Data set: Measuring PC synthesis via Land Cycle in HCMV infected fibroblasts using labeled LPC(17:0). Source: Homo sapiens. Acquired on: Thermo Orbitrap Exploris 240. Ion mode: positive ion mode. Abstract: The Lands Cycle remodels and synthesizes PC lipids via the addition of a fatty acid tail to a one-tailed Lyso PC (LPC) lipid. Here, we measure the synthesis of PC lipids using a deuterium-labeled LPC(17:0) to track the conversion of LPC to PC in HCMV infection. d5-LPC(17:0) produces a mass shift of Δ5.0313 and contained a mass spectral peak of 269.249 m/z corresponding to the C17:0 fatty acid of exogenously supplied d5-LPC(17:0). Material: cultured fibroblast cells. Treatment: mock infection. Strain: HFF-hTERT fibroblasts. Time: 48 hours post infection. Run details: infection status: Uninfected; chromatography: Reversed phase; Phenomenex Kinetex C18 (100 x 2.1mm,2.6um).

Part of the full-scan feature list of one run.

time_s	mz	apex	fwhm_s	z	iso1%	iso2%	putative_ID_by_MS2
491	666.687	1.3e6	4	1	40	-
493	624.236	8.1e5	4	1	42	31
494	810.681	5.6e6	3	1	47	13
494	832.662	4.9e6	4	1	63	13
494	798.600	4.1e6	6	1	52	-	C45H85NO8P+
494	820.581	1.4e6	6	1	59	-	C45H84NNaO8P+
494	792.670	9.1e5	5	1	54	-
496	756.590	8.4e5	10	1	53	-
496	864.646	1.5e6	15	1	60	15	PC 42:5, C50H90NO8P [M+H]+
499	787.668	1.7e7	10	1	50	13
499	974.749	2.9e6	4	1	57	19	Hex2Cer 42:1;O2, C54H103NO13 [M+H]+
499	809.650	2.3e6	10	1	48	-
499	996.731	2.2e6	5	1	64	23
500	802.631	2.6e6	12	1	47	15	C45H88NO8P [M+H]+
500	813.683	8.1e7	11	1	52	14	C47H93N2O6P [M+H]+
500	425.362	7.2e6	5	1	29	3	C26H49O4+
500	635.464	1.5e6	5	1	37	-
500	696.613	9.1e5	4	1	40	-
501	614.535	2.4e7	5	1	39	8	C36H68O6 [M+NH4]+
501	698.629	1.7e7	5	1	45	12
501	835.665	1.0e7	11	1	58	13	C47H93N2NaO6P+
501	619.490	6.9e6	5	1	36	8
501	397.331	3.4e6	7	1	23	-	C24H45O4+
501	684.613	3.4e6	6	1	42	10
501	656.582	2.4e6	5	1	42	11
502	453.394	5.8e6	5	1	28	4	C28H53O4+
504	642.566	9.3e6	5	1	37	9	C38H76NO6+
504	726.660	6.0e6	5	1	45	10
504	840.646	4.3e6	15	1	56	18
504	647.522	2.3e6	5	1	38	8
504	712.644	1.2e6	5	1	46	-
505	481.425	1.4e6	6	1	29	-	C30H57O4+
505	903.652	1.1e6	12	-	-	-
505	748.621	8.2e5	15	1	40	15
505	828.647	7.6e5	14	1	69	21	C47H91NO8P+
505	586.540	1.6e6	5	1	38	-
505	602.587	1.6e6	6	1	46	13	Cer 40:2;O2, C40H77NO3 [M+H-H2O]+
505	800.615	1.2e6	9	1	51	-	C45H86NO8P [M+H]+
505	798.637	1.1e6	19	1	54	-	C46H88NO7P [M+H]+
505	620.597	9.3e5	7	1	51	-
506	551.503	3.7e6	5	1	41	8
506	591.496	2.4e6	5	1	35	7
506	670.634	1.3e6	5	1	44	11
507	551.551	7.5e5	4	1	30	-
508	867.665	7.8e5	18	1	28	-
509	662.608	3.0e6	5	1	44	12	C42H80NO4+
509	758.221	2.0e6	5	1	59	42
509	839.699	1.1e6	12	1	62	17	SM 44:3;O2, C49H95N2O6P [M+H]+
509	789.685	1.0e6	11	1	51	16	C45H93N2O6P [M+H]+
510	866.662	1.4e6	18	-	-	-
511	612.556	1.6e6	5	1	39	9
511	617.511	1.3e6	5	1	47	8
511	696.650	9.1e5	5	1	46	12
511	577.519	8.5e5	6	1	47	9	C37H69O4+
511	782.605	8.2e5	7	1	51	13	C45H85NO7P+
513	628.602	4.6e6	4	1	46	11	C42H78NO2+
513	646.613	3.6e6	4	1	47	11	C42H79NO3 [M+H]+
513	668.595	2.0e6	4	1	46	-
513	747.733	7.6e5	4	1	58	-
514	816.647	3.3e6	15	1	52	16
514	801.684	2.3e6	12	1	52	16
514	774.637	7.8e5	16	-	-	-
517	834.678	5.7e6	4	1	52	14
518	812.697	5.4e6	4	1	52	15
518	794.686	1.1e6	4	1	48	13	C48H93NO8 [M+H-H2O]+
518	638.572	8.4e5	6	1	47	8	DG 36:2, C39H72O5 [M+NH4]+
518	827.699	1.2e6	13	1	56	17
519	593.598	1.9e6	4	1	36	9
519	616.602	1.6e6	4	1	46	9	C41H78NO2+
519	634.613	9.9e5	4	1	46	-
519	698.254	9.0e5	4	1	60	34
519	520.509	7.7e5	4	1	37	-	C34H66NO2+
520	730.613	9.7e5	4	1	54	15
524	842.662	1.7e6	18	1	58	17	C48H93NO8P+
528	721.595	9.2e5	4	1	45	11
529	604.603	5.8e6	4	1	45	8	C40H78NO2+
529	622.613	3.6e6	4	1	40	10	Cer 40:1;O2, C40H79NO3 [M+H]+
529	837.681	3.1e6	11	1	52	12	C47H95N2O6P [M+Na]+
529	644.595	2.3e6	4	1	42	10
529	723.733	9.8e5	4	1	46	14
530	815.699	2.1e7	11	1	55	14
531	726.660	1.0e7	4	1	48	12
531	647.522	4.2e6	4	1	38	9
531	453.394	2.8e6	5	1	27	-	C28H53O4+
531	712.644	1.9e6	5	1	44	11
531	684.613	1.4e6	6	1	45	12
531	642.566	1.5e7	6	1	43	9	C38H76NO6+
531	481.425	2.1e6	5	1	30	4	C30H57O4+
531	841.714	2.0e6	11	-	-	-	SM 44:2;O2, C49H97N2O6P [M+H]+
531	832.239	1.3e6	5	1	75	51
531	868.678	9.9e5	14	1	53	19	PC 42:3, C50H94NO8P [M+H]+
532	630.618	2.2e7	4	1	48	10	C42H80NO2+
532	648.628	1.7e7	4	1	45	11	Cer 42:2;O2, C42H81NO3 [M+H]+
532	670.610	8.4e6	4	1	44	11
532	749.748	3.6e6	4	1	62	16
532	775.744	9.8e5	5	1	57	18
533	674.624	9.9e5	5	1	63	16
534	842.718	1.1e6	11	1	30	-
534	1267.149	7.5e5	3	1	76	42
535	579.534	2.9e7	4	1	39	8	C37H72O5 [M+H-H2O]+
535	619.527	1.4e7	4	1	38	8
535	698.665	8.5e6	4	1	45	12
535	614.571	7.7e6	5	1	44	8
535	1216.064	2.1e6	3	1	73	38
535	341.305	1.4e6	4	1	20	-
535	635.501	1.3e6	5	1	39	-
535	684.649	1.2e6	4	1	48	-
535	656.618	9.1e5	5	1	62	-
540	640.587	8.2e5	5	1	48	-
540	670.598	4.5e6	7	1	45	9
540	675.553	1.2e6	7	1	43	9
541	754.691	2.7e6	6	1	52	12	C46H92NO6+
541	632.634	8.2e5	4	1	47	-
542	650.644	1.6e6	4	1	46	10
543	618.618	1.5e6	4	1	42	10	C41H80NO2+
543	636.629	1.0e6	4	1	44	9	C41H82NO3+
543	658.611	7.4e5	4	1	38	-
549	684.628	7.2e5	5	1	41	14
555	870.693	9.3e5	20	-	-	-	PC 42:2, C50H96NO8P [M+H]+
557	632.633	1.7e7	4	1	48	10	C42H82NO2+
557	650.644	1.3e7	4	1	47	11	Cer 42:1;O2, C42H83NO3 [M+H]+
557	672.626	7.1e6	4	1	45	11
557	751.764	3.6e6	4	1	55	14
557	777.760	1.1e6	4	1	51	15
557	676.640	8.4e5	4	1	46	-
559	676.659	1.3e6	4	1	49	11
559	658.649	1.2e6	4	1	55	14	Cer 44:2;O2, C44H85NO3 [M+H-H2O]+
560	754.691	5.2e6	6	1	51	13
560	675.553	2.2e6	5	1	41	10
560	481.425	9.6e5	5	1	38	-	C30H57O4+
560	712.644	7.5e5	6	1	56	14
561	670.598	9.0e6	6	1	46	11
561	740.676	9.8e5	6	1	50	13
561	509.456	8.9e5	5	1	39	-
562	770.702	7.8e5	5	1	53	12
563	607.565	7.4e7	3	1	41	9	C39H75O4+
563	647.558	2.9e7	5	1	41	10
563	642.603	2.8e7	4	1	43	10
563	726.696	2.2e7	5	1	51	13
563	1272.128	7.9e6	3	1	86	38
563	341.305	6.3e6	4	1	21	2	C21H41O3+
563	712.681	3.5e6	5	1	50	11
563	684.649	2.6e6	5	1	47	13
563	663.532	2.4e6	5	1	41	11
563	1267.172	1.8e6	3	1	70	32
563	715.545	1.2e6	4	1	47	12
563	698.665	8.3e5	5	1	51	11
563	625.576	8.2e5	4	1	47	-
563	669.614	7.9e5	5	-	-	-
563	724.681	7.4e5	5	1	55	-
563	686.609	7.3e5	4	1	41	-
565	634.649	9.5e5	4	1	48	-	C42H84NO2+
566	652.660	1.1e6	4	1	43	-	Cer 42:0;O2, C42H85NO3 [M+H]+
574	698.629	3.0e6	6	1	47	11	C42H84NO6+
574	782.723	1.6e6	6	1	54	14	C48H96NO6+
577	647.458	3.2e6	4	1	49	11
589	698.629	5.7e6	6	1	48	12
589	782.722	3.4e6	5	1	48	14
589	703.584	1.6e6	5	1	45	10
594	647.458	6.9e6	4	1	48	11
606	810.754	9.3e5	5	1	55	14
617	726.660	2.8e6	6	1	48	14	C44H88NO6+
617	810.754	1.7e6	5	1	54	15
645	754.691	1.2e6	5	1	57	12	C46H92NO6+
645	838.785	7.9e5	5	1	50	18
671	894.753	2.4e6	5	1	63	18
671	978.847	1.3e6	6	1	68	25
674	880.716	2.4e6	5	1	68	22
674	964.810	1.5e6	4	1	69	26
680	794.722	7.3e5	7	1	51	16
684	870.753	1.2e6	6	1	64	18
684	954.847	7.6e5	6	1	71	19
688	820.738	9.7e5	7	1	56	16	TG 48:2, C51H94O6 [M+NH4]+
688	896.769	8.7e6	6	1	63	21	TG 54:6, C57H98O6 [M+NH4]+
688	980.863	4.9e6	6	1	70	23
688	901.724	2.4e6	6	1	56	20
688	966.847	9.7e5	6	1	72	26
690	772.696	1.4e6	5	1	56	17
690	688.602	1.4e6	4	1	46	12
690	693.557	1.1e6	4	1	49	14
693	846.753	8.0e5	11	1	57	16	TG 50:3, C53H96O6 [M+NH4]+
696	643.542	1.3e6	5	1	42	10
696	722.680	8.2e5	5	1	56	14
701	872.769	7.3e6	7	1	62	18
701	956.863	3.9e6	7	1	66	22	C61H114NO6+
701	877.724	1.9e6	7	1	65	20
701	796.738	1.9e6	4	1	53	17	TG 46:0, C49H94O6 [M+NH4]+
701	880.831	1.3e6	5	1	58	22
702	619.542	1.8e6	5	1	48	12
703	369.351	8.0e6	11	1	29	4	C27H45+
703	784.695	1.7e6	4	1	61	23
703	756.664	1.5e6	4	1	55	13
704	714.618	2.0e7	4	1	54	14
704	798.711	1.0e7	4	1	63	19
704	719.573	9.6e6	5	1	52	13
704	735.547	1.8e6	5	1	60	14
707	898.784	1.1e7	8	1	64	18
707	982.878	4.7e6	7	1	74	26
707	822.753	4.6e6	6	1	56	16	TG 48:1, C51H96O6 [M+NH4]+
707	903.740	2.4e6	7	1	65	22
